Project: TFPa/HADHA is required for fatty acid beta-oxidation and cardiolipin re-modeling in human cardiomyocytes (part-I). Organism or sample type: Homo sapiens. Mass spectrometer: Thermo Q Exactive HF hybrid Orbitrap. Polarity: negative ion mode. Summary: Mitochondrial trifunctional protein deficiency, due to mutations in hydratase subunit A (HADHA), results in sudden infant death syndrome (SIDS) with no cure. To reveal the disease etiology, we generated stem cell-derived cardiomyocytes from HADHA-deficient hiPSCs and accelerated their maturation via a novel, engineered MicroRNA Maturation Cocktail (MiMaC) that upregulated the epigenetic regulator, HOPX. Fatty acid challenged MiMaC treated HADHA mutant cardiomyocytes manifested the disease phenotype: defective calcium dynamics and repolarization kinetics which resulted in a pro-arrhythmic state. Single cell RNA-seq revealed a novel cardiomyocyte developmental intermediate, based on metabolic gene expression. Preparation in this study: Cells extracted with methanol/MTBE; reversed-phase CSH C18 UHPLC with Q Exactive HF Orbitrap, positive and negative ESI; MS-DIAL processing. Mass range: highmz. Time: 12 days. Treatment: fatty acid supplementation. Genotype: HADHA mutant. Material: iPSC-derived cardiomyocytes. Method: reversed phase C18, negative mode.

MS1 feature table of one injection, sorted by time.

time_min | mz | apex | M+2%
6.66 | 1216.782 | 2.2e4 | -
6.66 | 1654.234 | 2.2e4 | -
6.66 | 1596.237 | 4.3e4 | 57
6.66 | 1537.183 | 2.5e4 | -
6.67 | 1463.224 | 4.4e4 | -
6.67 | 1463.961 | 2.8e4 | -
6.68 | 1462.222 | 4.6e4 | -
6.68 | 1464.227 | 2.5e4 | 12
6.68 | 1594.274 | 1.4e5 | -
6.68 | 1675.273 | 3.3e4 | -
6.68 | 1678.251 | 2.7e4 | -
6.68 | 1677.279 | 2.4e4 | -
6.69 | 1562.189 | 4.1e4 | -
6.69 | 1676.280 | 3.3e4 | -
6.70 | 1563.196 | 4.8e4 | -
6.70 | 1584.169 | 3.1e4 | 57
6.70 | 1564.201 | 2.5e4 | -
6.72 | 1353.863 | 2.2e4 | -
6.75 | 1586.272 | 4.6e4 | -
6.75 | 1212.823 | 3.1e4 | -
6.76 | 1546.181 | 7.0e4 | 48
6.76 | 1568.162 | 4.7e4 | 64
6.77 | 1587.278 | 8.9e4 | 29
6.77 | 1528.171 | 2.4e4 | 51
6.79 | 1654.250 | 3.3e4 | 63
6.79 | 1572.189 | 3.0e4 | 69
6.79 | 1668.167 | 6.6e4 | 65
6.79 | 1427.129 | 6.4e4 | 63
6.79 | 1677.288 | 6.4e4 | 51
6.79 | 1660.156 | 5.6e4 | 65
6.79 | 1606.256 | 4.6e4 | -
6.79 | 1642.128 | 4.1e4 | -
6.79 | 1611.288 | 4.0e4 | 82
6.79 | 1664.267 | 3.6e4 | -
6.79 | 1653.154 | 3.0e4 | -
6.79 | 1464.964 | 3.0e4 | -
6.79 | 1571.148 | 2.9e4 | -
6.79 | 1754.271 | 2.8e4 | 66
6.79 | 1541.209 | 2.8e4 | 86
6.79 | 1622.257 | 2.7e4 | 64
6.79 | 1279.906 | 2.6e4 | 39
6.79 | 1499.174 | 2.4e4 | 58
6.79 | 1462.221 | 2.3e4 | 53
6.79 | 1624.167 | 2.3e4 | -
6.79 | 1608.276 | 1.8e5 | -
6.79 | 1602.178 | 1.1e5 | -
6.79 | 1666.170 | 8.0e4 | -
6.79 | 1365.889 | 7.4e4 | -
6.79 | 1650.249 | 5.7e4 | -
6.79 | 1410.892 | 3.5e4 | -
6.79 | 1684.392 | 3.0e4 | 33
6.79 | 1742.151 | 2.3e4 | -
6.81 | 1609.278 | 1.8e5 | -
6.81 | 1672.270 | 1.8e5 | 61
6.81 | 1364.886 | 1.6e5 | -
6.81 | 1569.269 | 1.4e5 | 48
6.81 | 1423.907 | 9.3e4 | 39
6.81 | 1409.888 | 4.2e4 | -
6.81 | 1366.159 | 3.2e4 | -
6.81 | 1683.386 | 2.9e4 | -
6.81 | 1652.164 | 2.8e4 | -
6.81 | 1660.273 | 2.7e4 | -
6.81 | 1743.155 | 2.4e4 | -
6.81 | 1505.098 | 2.3e4 | -
6.81 | 1667.173 | 8.4e4 | -
6.81 | 1558.256 | 3.5e4 | -
6.81 | 1657.350 | 2.4e4 | -
6.82 | 1618.332 | 7.4e4 | -
6.83 | 1588.193 | 1.3e5 | -
6.83 | 1400.179 | 1.1e5 | 38
6.83 | 1616.281 | 8.9e4 | -
6.83 | 1557.254 | 7.1e4 | -
6.83 | 1658.258 | 5.0e4 | -
6.83 | 1392.175 | 2.5e4 | 55
6.83 | 1671.156 | 2.2e4 | -
6.83 | 1646.259 | 8.3e4 | 99
6.84 | 1604.189 | 8.7e4 | -
6.84 | 1649.258 | 8.0e4 | -
6.84 | 1632.258 | 5.3e4 | -
6.84 | 1676.266 | 4.7e4 | -
6.84 | 1610.182 | 4.4e4 | -
6.84 | 1403.871 | 3.8e4 | -
6.84 | 1626.177 | 3.6e4 | -
6.84 | 1630.202 | 3.5e4 | -
6.84 | 1453.870 | 3.7e4 | -
6.84 | 1622.202 | 3.3e4 | -
6.85 | 1624.219 | 2.6e4 | -
6.85 | 1435.843 | 2.6e4 | 38
6.85 | 1443.838 | 2.5e4 | -
6.86 | 1479.894 | 1.6e5 | 40
6.86 | 1402.868 | 9.8e4 | -
6.86 | 1342.881 | 2.3e4 | -
6.86 | 1405.856 | 1.7e5 | 36
6.86 | 1451.862 | 9.8e4 | -
6.86 | 1359.848 | 8.8e4 | -
6.86 | 1487.861 | 3.8e4 | -
6.86 | 1482.870 | 3.5e4 | 39
6.86 | 1628.189 | 2.4e4 | -
6.86 | 1455.851 | 8.4e4 | 73
6.86 | 1441.840 | 3.7e4 | -
6.87 | 1501.876 | 3.9e4 | 38
6.87 | 1395.825 | 5.6e4 | -
6.87 | 1431.801 | 2.2e4 | 102
6.87 | 1361.851 | 2.4e4 | -
6.88 | 1426.199 | 3.5e4 | -
6.89 | 1581.274 | 2.5e4 | -
6.91 | 1429.219 | 3.4e4 | -
6.92 | 1428.213 | 3.8e4 | -
6.93 | 1566.220 | 2.3e4 | 41
7.00 | 1221.832 | 2.3e4 | -
7.01 | 1220.830 | 3.2e4 | -
7.02 | 1277.819 | 1.1e5 | -
7.02 | 1252.773 | 5.1e4 | -
7.02 | 1344.805 | 2.9e4 | -
7.02 | 1358.823 | 2.7e4 | 33
7.02 | 1279.785 | 2.3e4 | -
7.03 | 1264.807 | 3.1e4 | -
7.03 | 1218.802 | 2.6e4 | -
7.03 | 1202.778 | 2.6e4 | -
7.04 | 1284.780 | 3.0e4 | 30
7.04 | 1276.816 | 1.6e5 | -
7.04 | 1262.800 | 1.1e5 | -
7.04 | 1216.794 | 9.1e4 | -
7.04 | 1298.798 | 4.5e4 | 24
7.04 | 1253.776 | 3.6e4 | -
7.04 | 1345.808 | 2.3e4 | -
7.06 | 1239.282 | 7.5e4 | 63
7.06 | 1264.302 | 6.4e4 | -
7.06 | 1248.313 | 6.4e4 | 79
7.06 | 1247.312 | 5.1e4 | -
7.06 | 1237.283 | 4.9e4 | -
7.06 | 1892.388 | 3.9e4 | 72
7.06 | 1465.975 | 2.3e4 | -
7.07 | 1339.884 | 3.7e4 | 32
7.07 | 1510.157 | 3.1e4 | 49
7.07 | 1594.132 | 2.3e4 | -
7.08 | 1514.192 | 1.0e5 | 51
7.08 | 1536.173 | 9.2e4 | 52
7.08 | 1488.176 | 3.3e4 | -
7.08 | 1595.136 | 2.6e4 | 53
7.10 | 1590.221 | 4.8e4 | 56
7.10 | 1422.226 | 2.5e4 | 44
7.10 | 1622.157 | 2.3e4 | -
7.10 | 1612.205 | 4.0e4 | 60
7.10 | 1540.205 | 3.0e4 | 47
7.10 | 1562.188 | 2.6e4 | 76
7.20 | 1572.288 | 5.4e4 | 84
7.20 | 1655.270 | 2.8e4 | -
7.20 | 1782.406 | 2.4e4 | -
7.20 | 1848.463 | 2.2e4 | -
7.21 | 1715.421 | 7.3e4 | -
7.21 | 1571.285 | 5.0e4 | -
7.21 | 1700.400 | 4.7e4 | 76
7.23 | 1714.418 | 6.7e4 | -
7.23 | 1717.387 | 5.7e4 | 67
7.23 | 1623.316 | 4.6e4 | 54
7.23 | 1694.387 | 3.7e4 | -
7.23 | 1679.292 | 2.8e4 | -
7.23 | 1786.379 | 2.8e4 | -
7.23 | 1597.300 | 1.8e5 | 57
7.23 | 1628.380 | 4.6e4 | -
7.23 | 1703.388 | 3.1e4 | 47
7.23 | 1696.368 | 2.9e4 | -
7.24 | 1677.394 | 1.4e5 | -
7.24 | 1693.384 | 1.0e5 | -
7.24 | 1824.370 | 5.1e4 | -
7.24 | 1775.379 | 4.6e4 | -
7.24 | 1832.364 | 3.5e4 | -
7.24 | 1826.382 | 3.2e4 | -
7.24 | 1558.310 | 3.2e4 | -
7.24 | 1794.386 | 2.3e4 | -
7.24 | 1800.410 | 2.3e4 | 52
7.24 | 1787.382 | 2.2e4 | -
7.24 | 1629.383 | 5.1e4 | 23
7.24 | 1742.373 | 7.0e4 | 89
7.24 | 1557.307 | 3.4e4 | -
7.24 | 1788.369 | 2.6e4 | 97
7.24 | 1687.342 | 2.5e4 | -
7.24 | 1846.387 | 2.4e4 | -
7.24 | 1770.405 | 1.8e5 | 78
7.24 | 1838.393 | 7.3e4 | 75
7.24 | 1746.363 | 7.3e4 | 99
7.24 | 1543.294 | 6.2e4 | 55
7.24 | 1711.388 | 5.4e4 | 68
7.24 | 1825.375 | 5.2e4 | -
7.24 | 1678.391 | 4.7e4 | -
7.24 | 1603.237 | 3.1e4 | -
7.24 | 1792.394 | 3.1e4 | -
7.24 | 1833.368 | 3.1e4 | -
7.24 | 1852.409 | 3.1e4 | 91
7.24 | 1751.343 | 2.9e4 | -
7.24 | 1776.368 | 2.9e4 | -
7.24 | 1830.361 | 2.8e4 | -
7.24 | 1856.383 | 2.7e4 | -
7.24 | 1732.427 | 2.6e4 | -
7.24 | 1697.372 | 2.6e4 | -
7.24 | 1814.426 | 2.4e4 | -
7.24 | 1795.375 | 2.3e4 | -
7.24 | 1566.273 | 2.2e4 | -
7.26 | 1749.350 | 6.5e4 | -
7.26 | 1710.387 | 5.1e4 | -
7.26 | 1855.384 | 3.4e4 | -
7.26 | 1828.363 | 2.6e4 | -
7.26 | 1842.373 | 2.5e4 | -
7.26 | 1831.345 | 2.3e4 | -
7.26 | 1732.327 | 2.2e4 | -
7.26 | 1722.311 | 2.2e4 | -
7.45 | 1425.924 | 2.7e4 | -
7.45 | 1474.258 | 2.7e4 | 53
7.45 | 1365.899 | 6.1e4 | -
7.46 | 1613.315 | 2.3e4 | -
7.46 | 1426.928 | 2.3e4 | -
7.46 | 1333.217 | 9.2e4 | -
7.46 | 1448.241 | 5.9e4 | -
7.46 | 1450.249 | 2.7e4 | -
7.47 | 1294.238 | 2.0e5 | 48
7.47 | 1354.258 | 1.1e5 | 49
7.47 | 1449.245 | 5.8e4 | -
7.47 | 1612.312 | 2.2e4 | -
7.47 | 1340.242 | 3.9e4 | 48
7.47 | 1334.219 | 3.9e4 | 9
7.47 | 1458.313 | 3.8e4 | -
7.48 | 1623.378 | 4.3e4 | -
7.48 | 1459.314 | 4.0e4 | -
7.48 | 1304.198 | 9.6e4 | 70
7.48 | 1268.222 | 9.3e4 | 42
7.48 | 1323.329 | 6.3e4 | -
7.48 | 1328.243 | 4.6e4 | -
7.48 | 1321.330 | 4.4e4 | -
7.48 | 1622.375 | 4.0e4 | -
7.48 | 1624.380 | 2.4e4 | -
7.49 | 1322.331 | 5.1e4 | -
7.49 | 1339.321 | 3.6e4 | -
7.49 | 1325.328 | 3.0e4 | -
7.51 | 1341.321 | 3.0e4 | -
7.51 | 1338.320 | 3.2e4 | -
7.51 | 1313.300 | 3.0e4 | -
7.52 | 1278.182 | 2.2e4 | -
7.58 | 1369.911 | 3.1e4 | -
7.58 | 1389.886 | 2.9e4 | -
7.59 | 1367.905 | 7.9e4 | -
7.59 | 1390.890 | 2.5e4 | -
7.64 | 1417.919 | 5.1e4 | -
7.66 | 1394.923 | 7.4e4 | -
7.66 | 1415.901 | 3.1e4 | -
7.89 | 1343.905 | 3.9e4 | -
7.90 | 1344.908 | 3.2e4 | -
7.91 | 1385.321 | 3.2e4 | -
7.91 | 1412.341 | 5.3e4 | -
7.94 | 1433.955 | 4.5e4 | 44
7.94 | 1396.350 | 4.4e4 | 85
7.94 | 1395.349 | 3.1e4 | -
7.95 | 1441.916 | 1.5e5 | -
7.95 | 1391.901 | 1.4e5 | 59
7.95 | 1526.897 | 2.9e4 | -
7.98 | 1517.949 | 6.9e4 | -
7.98 | 1330.057 | 6.7e4 | -
7.99 | 1535.925 | 2.5e4 | -
7.99 | 1347.042 | 6.3e4 | -
7.99 | 1634.317 | 2.6e4 | -
8.00 | 1322.033 | 1.3e5 | -
8.00 | 1550.939 | 5.8e4 | -
8.00 | 1331.060 | 5.7e4 | -
8.00 | 1521.887 | 3.1e4 | -
8.00 | 1276.342 | 2.9e4 | 67
8.00 | 1536.927 | 2.8e4 | -
8.00 | 1660.328 | 2.3e4 | -
8.00 | 1275.341 | 2.3e4 | -
8.00 | 1499.914 | 1.5e5 | -
8.00 | 1486.906 | 6.0e4 | -
8.00 | 1575.909 | 2.4e4 | -
8.00 | 1489.909 | 2.2e4 | -
8.01 | 1576.913 | 2.2e4 | -
8.02 | 1485.904 | 6.5e4 | -
8.02 | 1487.906 | 2.9e4 | -
8.02 | 1433.881 | 2.5e4 | 60
8.02 | 1581.924 | 6.8e4 | -
8.02 | 1439.896 | 6.4e4 | -
8.02 | 1567.903 | 4.6e4 | -
8.02 | 1360.049 | 2.9e4 | -
8.02 | 1557.875 | 2.6e4 | -
8.02 | 1631.929 | 2.2e4 | -
8.03 | 1475.875 | 7.8e4 | 79
8.03 | 1335.041 | 4.4e4 | -
8.03 | 1663.928 | 2.3e4 | -
8.04 | 1598.933 | 3.8e4 | -
8.04 | 1644.942 | 2.9e4 | -
8.04 | 1665.900 | 2.8e4 | -
8.04 | 1596.937 | 2.3e4 | -
8.04 | 1549.933 | 6.6e4 | -
8.04 | 1584.896 | 6.0e4 | 61
8.04 | 1652.946 | 5.4e4 | -
8.04 | 1604.930 | 5.0e4 | -
8.04 | 1633.906 | 4.3e4 | 76
8.04 | 1560.854 | 3.3e4 | -
8.04 | 1683.925 | 2.7e4 | -
8.04 | 1479.984 | 2.5e4 | -
8.04 | 1551.907 | 1.3e5 | 74
8.04 | 1578.933 | 1.2e5 | -
8.04 | 1562.940 | 6.9e4 | -
8.04 | 1657.955 | 5.3e4 | -
8.04 | 1572.919 | 4.0e4 | -
8.04 | 1675.922 | 4.0e4 | 66
8.04 | 1591.914 | 2.9e4 | -
8.04 | 1481.908 | 2.7e4 | -
8.04 | 1660.937 | 2.4e4 | -
8.05 | 1610.924 | 4.5e4 | -
8.05 | 1379.899 | 2.2e4 | -
8.05 | 1504.885 | 1.4e5 | -
8.05 | 1521.958 | 1.3e5 | -
8.05 | 1471.746 | 6.7e4 | -
8.05 | 1472.792 | 4.2e4 | -
8.05 | 1661.918 | 3.8e4 | -
8.05 | 1443.719 | 3.3e4 | -
8.05 | 1643.933 | 3.2e4 | -
8.05 | 1626.907 | 2.8e4 | -
8.05 | 1669.899 | 2.8e4 | -
8.05 | 1690.937 | 2.8e4 | -
8.05 | 1684.935 | 2.7e4 | -
8.05 | 1532.919 | 2.5e4 | -
8.05 | 1666.903 | 2.4e4 | -
8.06 | 1541.904 | 6.2e4 | -
8.06 | 1597.934 | 4.0e4 | -
8.06 | 1442.427 | 6.9e4 | -
8.06 | 1543.863 | 3.9e4 | -
8.07 | 1587.895 | 8.4e4 | -
8.07 | 1542.908 | 5.3e4 | -
8.07 | 1623.903 | 4.2e4 | 56
8.07 | 1630.926 | 3.3e4 | -
8.07 | 1607.939 | 1.7e5 | 58
8.07 | 1459.901 | 1.7e5 | 61
8.07 | 1601.920 | 1.4e5 | 56
8.07 | 1593.921 | 1.4e5 | 55
8.07 | 1422.216 | 1.1e5 | -
8.07 | 1577.951 | 1.1e5 | -
8.07 | 1561.939 | 7.3e4 | -
8.07 | 1515.928 | 7.3e4 | -
8.07 | 1583.894 | 7.2e4 | -
8.07 | 1466.433 | 6.6e4 | -
8.07 | 1472.750 | 6.5e4 | -
8.07 | 1501.993 | 6.3e4 | -
8.07 | 1651.939 | 6.1e4 | -
8.07 | 1580.920 | 5.4e4 | -
8.07 | 1611.906 | 5.0e4 | -
8.07 | 1537.888 | 4.8e4 | -
8.07 | 1545.872 | 4.3e4 | -
8.07 | 1483.922 | 3.7e4 | -
8.07 | 1737.213 | 3.6e4 | -
8.07 | 1559.856 | 3.5e4 | -
8.07 | 1569.942 | 1.5e5 | 38
8.07 | 1442.922 | 1.1e5 | -
8.07 | 1505.891 | 9.7e4 | -
8.07 | 1423.747 | 9.5e4 | -
8.07 | 1440.918 | 8.9e4 | -
8.07 | 1421.681 | 8.5e4 | -
8.07 | 1521.877 | 7.5e4 | -
8.07 | 1585.891 | 6.6e4 | -
8.07 | 1422.273 | 5.4e4 | -
8.07 | 1539.895 | 4.2e4 | -
8.07 | 1534.916 | 2.5e4 | -
8.08 | 1736.210 | 2.5e4 | -
8.09 | 1557.941 | 5.1e4 | -
8.09 | 1462.911 | 3.9e4 | -
8.09 | 1544.864 | 2.8e4 | -
8.10 | 1620.933 | 6.5e4 | -
8.11 | 1491.932 | 1.4e5 | -
8.11 | 1454.432 | 1.3e5 | -
8.11 | 1633.956 | 1.0e5 | -
8.11 | 1627.939 | 1.4e5 | -
8.11 | 1563.896 | 8.4e4 | -
8.11 | 1533.947 | 1.2e5 | -
8.12 | 1460.458 | 5.2e4 | -
8.13 | 1469.441 | 1.4e5 | -
8.15 | 1530.950 | 1.7e5 | -
8.15 | 1563.895 | 1.0e5 | -
8.16 | 1487.928 | 1.9e5 | -
8.16 | 1459.449 | 1.7e5 | -
8.18 | 1477.429 | 9.6e4 | -
8.18 | 1628.939 | 1.4e5 | -
8.19 | 1460.952 | 7.7e4 | -
8.19 | 1565.894 | 6.5e4 | -
8.20 | 1470.451 | 8.6e4 | -
8.20 | 1531.909 | 9.8e4 | -
8.21 | 1410.949 | 2.0e5 | -
8.21 | 1539.934 | 1.5e5 | -
8.21 | 1627.941 | 1.4e5 | -
8.21 | 1567.921 | 8.5e4 | -
8.21 | 1609.907 | 6.3e4 | -
8.21 | 1391.897 | 5.3e4 | -
8.21 | 1633.955 | 1.5e5 | -
8.21 | 1619.937 | 1.1e5 | 60
8.21 | 1629.936 | 9.4e4 | -
8.21 | 1596.979 | 6.8e4 | -
8.21 | 1480.447 | 9.2e4 | -
8.21 | 1433.930 | 5.9e4 | -
8.21 | 1417.913 | 5.4e4 | -
8.22 | 1548.910 | 9.4e4 | -
8.22 | 1570.883 | 5.1e4 | -
8.22 | 1630.920 | 4.4e4 | -
8.22 | 1649.909 | 4.1e4 | -
